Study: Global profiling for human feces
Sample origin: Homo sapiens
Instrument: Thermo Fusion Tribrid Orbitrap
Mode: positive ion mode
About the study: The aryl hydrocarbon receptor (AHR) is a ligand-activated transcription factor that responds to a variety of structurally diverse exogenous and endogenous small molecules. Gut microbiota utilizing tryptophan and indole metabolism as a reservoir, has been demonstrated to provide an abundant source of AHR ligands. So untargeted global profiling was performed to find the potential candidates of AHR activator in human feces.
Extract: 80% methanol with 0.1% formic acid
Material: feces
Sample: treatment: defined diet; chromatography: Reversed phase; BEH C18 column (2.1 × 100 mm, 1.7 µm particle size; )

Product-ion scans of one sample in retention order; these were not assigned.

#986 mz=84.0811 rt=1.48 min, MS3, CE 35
- 50.8726/1
- 55.0547/6
- 55.8015/1
- 56.0497/55
- 67.0543/3
- 69.0571/2
- 79.9736/1
- 82.0653/8
- 84.0810/100

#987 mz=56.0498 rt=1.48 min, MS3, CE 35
- 50.6996/73
- 52.0803/75
- 52.0948/80
- 53.9131/74
- 56.0499/100

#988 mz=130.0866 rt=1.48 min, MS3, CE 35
- 50.6001/69
- 80.3130/77
- 84.0806/100
- 112.9628/64
- 113.7635/79
- 120.6122/66

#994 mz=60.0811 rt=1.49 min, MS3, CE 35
- 60.0811/100

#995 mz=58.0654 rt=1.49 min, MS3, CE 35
- 57.6701/12
- 58.0652/100

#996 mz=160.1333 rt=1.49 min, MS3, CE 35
- 58.0653/55
- 60.0808/100
- 94.2775/45
- 148.1750/79

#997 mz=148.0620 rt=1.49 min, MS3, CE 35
- 67.0300/3
- 92.0250/5
- 94.0403/9
- 119.0354/100
- 121.0510/26
- 137.0462/8
- 148.0619/100

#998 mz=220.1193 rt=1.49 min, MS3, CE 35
- 119.2955/5
- 136.0625/17
- 148.0620/100
- 148.1895/7
- 178.2697/14
- 220.1224/29

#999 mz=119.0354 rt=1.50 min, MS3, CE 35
- 65.0141/18
- 67.0295/32
- 92.0241/78
- 119.0354/100

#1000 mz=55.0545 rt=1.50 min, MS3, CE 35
- 53.9203/100
- 54.3800/63

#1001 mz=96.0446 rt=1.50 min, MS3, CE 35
- 54.1286/8
- 59.6811/7
- 68.0498/14
- 69.0535/16
- 96.0446/100

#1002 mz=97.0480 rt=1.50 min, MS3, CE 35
- 68.0502/12
- 69.0529/10
- 97.0481/100

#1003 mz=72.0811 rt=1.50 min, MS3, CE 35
- 56.0497/32
- 57.0576/100
- 59.1189/3
- 70.0644/3
- 72.0810/49

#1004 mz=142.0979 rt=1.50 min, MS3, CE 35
- 60.2002/65
- 72.0815/100
- 84.3354/52

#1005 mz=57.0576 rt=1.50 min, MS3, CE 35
- 55.9348/100
- 56.9428/70
- 57.0577/62

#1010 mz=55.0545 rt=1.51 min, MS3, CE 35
- 50.3339/100
- 52.4543/82

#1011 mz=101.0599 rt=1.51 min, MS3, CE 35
- 54.4697/5
- 54.5406/5
- 55.0545/100
- 56.2146/4
- 59.0494/22
- 60.9891/4
- 101.0596/5

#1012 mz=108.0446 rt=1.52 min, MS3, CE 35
- 53.0388/50
- 53.7215/5
- 80.0498/100
- 108.0449/16

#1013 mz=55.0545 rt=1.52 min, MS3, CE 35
- 51.0233/100

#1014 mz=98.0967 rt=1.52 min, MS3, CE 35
- 54.0338/74
- 56.0498/100
- 62.5442/57
- 66.4983/60
- 96.0074/59

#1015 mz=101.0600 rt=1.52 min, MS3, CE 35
- 55.0545/100
- 59.0497/29

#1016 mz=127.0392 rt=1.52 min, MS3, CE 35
- 53.0386/11
- 81.0333/2
- 109.0285/9
- 127.0390/100

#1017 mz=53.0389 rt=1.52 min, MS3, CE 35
- 51.0233/100
- 53.0387/48

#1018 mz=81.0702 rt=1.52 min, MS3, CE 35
- 53.0387/100
- 79.0547/64
- 81.0702/55

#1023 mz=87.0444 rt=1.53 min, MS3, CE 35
- 71.7961/23
- 87.0444/100

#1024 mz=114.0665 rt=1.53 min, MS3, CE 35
- 55.0180/65
- 61.6326/10
- 69.0453/49
- 71.1407/10
- 72.0447/97
- 75.8028/10
- 114.0664/100

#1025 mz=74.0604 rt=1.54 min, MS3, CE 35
- 56.0499/100
- 57.0337/38

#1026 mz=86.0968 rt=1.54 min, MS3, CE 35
- 69.0705/15
- 74.9594/3
- 86.0967/100

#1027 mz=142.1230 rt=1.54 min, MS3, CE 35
- 51.4706/95
- 97.5791/100
- 105.3801/87

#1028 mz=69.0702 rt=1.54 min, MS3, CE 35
- 63.2878/100
- 63.7027/100

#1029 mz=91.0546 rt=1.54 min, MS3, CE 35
- 50.0762/5
- 56.1548/5
- 65.0388/55
- 70.1814/4
- 88.9857/5
- 91.0544/100

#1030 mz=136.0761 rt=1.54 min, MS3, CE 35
- 70.2082/9
- 74.7304/10
- 91.0548/77
- 136.0753/100

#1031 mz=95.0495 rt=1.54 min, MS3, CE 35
- 72.1757/17
- 77.0390/93
- 95.0494/100

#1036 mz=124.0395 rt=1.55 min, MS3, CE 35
- 54.1187/3
- 66.5835/4
- 76.2789/3
- 78.0339/31
- 80.0497/52
- 96.0445/11
- 124.0395/100

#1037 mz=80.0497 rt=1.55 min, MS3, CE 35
- 53.0388/17
- 78.0345/2
- 80.0497/100

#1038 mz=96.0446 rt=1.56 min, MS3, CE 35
- 63.3449/3
- 68.0497/9
- 78.0340/15
- 88.6032/3
- 96.0445/100

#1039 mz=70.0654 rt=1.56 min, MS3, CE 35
- 50.1859/3
- 62.5771/3
- 70.0654/100

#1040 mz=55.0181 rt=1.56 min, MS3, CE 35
- 50.7874/100
- 51.7332/78
- 53.2892/100

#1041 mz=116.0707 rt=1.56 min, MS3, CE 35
- 50.0931/100
- 69.2618/100

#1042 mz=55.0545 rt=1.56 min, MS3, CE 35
- 53.5030/100

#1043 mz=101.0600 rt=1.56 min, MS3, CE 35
- 55.0544/100
- 56.0498/10
- 59.0494/26
- 81.0392/4
- 101.0599/4

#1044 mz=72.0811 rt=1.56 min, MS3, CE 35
- 51.0654/12
- 55.0544/100
- 56.0497/20
- 57.0576/72

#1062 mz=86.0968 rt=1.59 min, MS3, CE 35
- 57.0485/100
- 66.3606/89

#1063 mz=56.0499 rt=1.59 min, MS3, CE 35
- 54.7960/45
- 56.0499/100

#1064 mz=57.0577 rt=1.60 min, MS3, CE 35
- 51.0882/83
- 54.7472/100

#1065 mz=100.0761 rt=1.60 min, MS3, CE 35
- 55.0546/10
- 56.0496/45
- 68.7057/4
- 72.0811/5
- 82.0659/8
- 100.0759/100

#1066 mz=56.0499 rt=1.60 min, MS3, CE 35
- 51.7766/22
- 56.0496/100

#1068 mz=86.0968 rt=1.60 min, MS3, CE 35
- 56.0500/32
- 57.0576/100
- 58.0655/10
- 61.6563/7
- 69.0704/32
- 71.0737/8
- 78.4765/7
- 80.6664/7
- 86.0970/51

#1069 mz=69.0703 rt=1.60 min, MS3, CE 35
- 63.6322/100

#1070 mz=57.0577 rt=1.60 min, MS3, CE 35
- 50.7619/83
- 50.9596/83
- 51.9366/89
- 53.6068/100
- 54.2349/81
- 55.1530/96
- 55.1596/96

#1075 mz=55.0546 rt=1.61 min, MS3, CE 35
- 50.5074/70
- 50.7123/90
- 50.8650/89
- 51.9917/77
- 55.0548/100

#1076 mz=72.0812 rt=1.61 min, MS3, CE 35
- 55.0546/100
- 57.0576/61
- 72.0811/41

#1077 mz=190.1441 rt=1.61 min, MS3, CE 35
- 148.1792/76
- 178.2609/58
- 178.2895/100

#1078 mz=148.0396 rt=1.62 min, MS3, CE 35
- 51.0233/4
- 52.2620/3
- 53.0026/3
- 53.0387/5
- 58.9552/3
- 63.0231/4
- 65.0388/100
- 68.3768/3
- 77.0390/10
- 79.0187/4
- 92.0497/36
- 96.0448/7
- 104.0502/3
- 120.0446/17
- 122.0238/7
- 148.0392/48

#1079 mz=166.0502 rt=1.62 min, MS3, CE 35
- 53.0679/17
- 148.0390/100
- 148.1774/35
- 166.0502/45

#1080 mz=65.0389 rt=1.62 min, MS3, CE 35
- 50.5006/71
- 52.7150/74
- 53.8700/64
- 54.5238/84
- 55.6928/100
- 55.7112/72
- 57.0050/88
- 57.4273/87
- 61.1092/70
- 62.6732/77

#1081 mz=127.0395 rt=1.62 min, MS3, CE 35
- 53.0390/10
- 54.0341/2
- 71.1745/2
- 81.0336/2
- 84.0449/3
- 109.0280/9
- 110.0249/5
- 127.0388/100

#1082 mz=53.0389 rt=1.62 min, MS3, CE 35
- 51.0234/100
- 53.0390/71

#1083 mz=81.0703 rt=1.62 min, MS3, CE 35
- 53.0388/100
- 54.0342/59
- 79.0545/60
- 81.0705/49

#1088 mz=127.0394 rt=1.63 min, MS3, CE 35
- 53.0389/10
- 55.0182/4
- 70.6432/2
- 81.0348/2
- 84.0447/2
- 109.0283/10
- 110.0240/5
- 127.0388/100

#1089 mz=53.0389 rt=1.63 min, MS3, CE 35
- 51.0232/100
- 53.0387/68

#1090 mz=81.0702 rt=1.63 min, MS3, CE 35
- 53.0388/100
- 54.0343/33
- 77.0386/13
- 79.0544/64
- 81.0703/48

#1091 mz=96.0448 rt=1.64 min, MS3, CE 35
- 68.0498/11
- 78.0345/3
- 96.0446/100

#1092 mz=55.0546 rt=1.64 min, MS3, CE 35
- 53.0386/91
- 55.0544/100

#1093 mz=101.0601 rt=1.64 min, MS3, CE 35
- 55.0545/100
- 59.0495/24

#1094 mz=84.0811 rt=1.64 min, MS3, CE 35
- 55.0547/4
- 56.0497/38
- 64.6790/1
- 67.0545/3
- 82.0656/9
- 84.0810/100

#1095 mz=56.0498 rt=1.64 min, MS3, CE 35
- 50.3017/92
- 50.8591/69
- 51.2458/86
- 51.7469/78
- 52.4341/91
- 53.0243/100
- 53.3808/78
- 53.4913/79
- 56.0501/94

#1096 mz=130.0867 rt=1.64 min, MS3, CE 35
- 94.2052/100

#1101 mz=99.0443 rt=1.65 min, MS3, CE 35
- 63.2003/97
- 88.3011/100

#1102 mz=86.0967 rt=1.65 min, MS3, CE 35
- 58.4158/19
- 86.0967/100

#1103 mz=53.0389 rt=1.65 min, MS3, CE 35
- 50.0177/72
- 50.0554/100
- 50.2095/73

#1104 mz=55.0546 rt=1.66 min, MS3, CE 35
- 50.6897/70
- 52.5710/100
- 52.6659/84
- 52.8550/87

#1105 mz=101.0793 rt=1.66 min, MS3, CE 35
- 71.8222/64
- 101.0792/100

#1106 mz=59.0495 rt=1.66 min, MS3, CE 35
- 53.7843/97
- 55.8390/68
- 56.1061/85
- 56.4918/100
- 57.1054/73
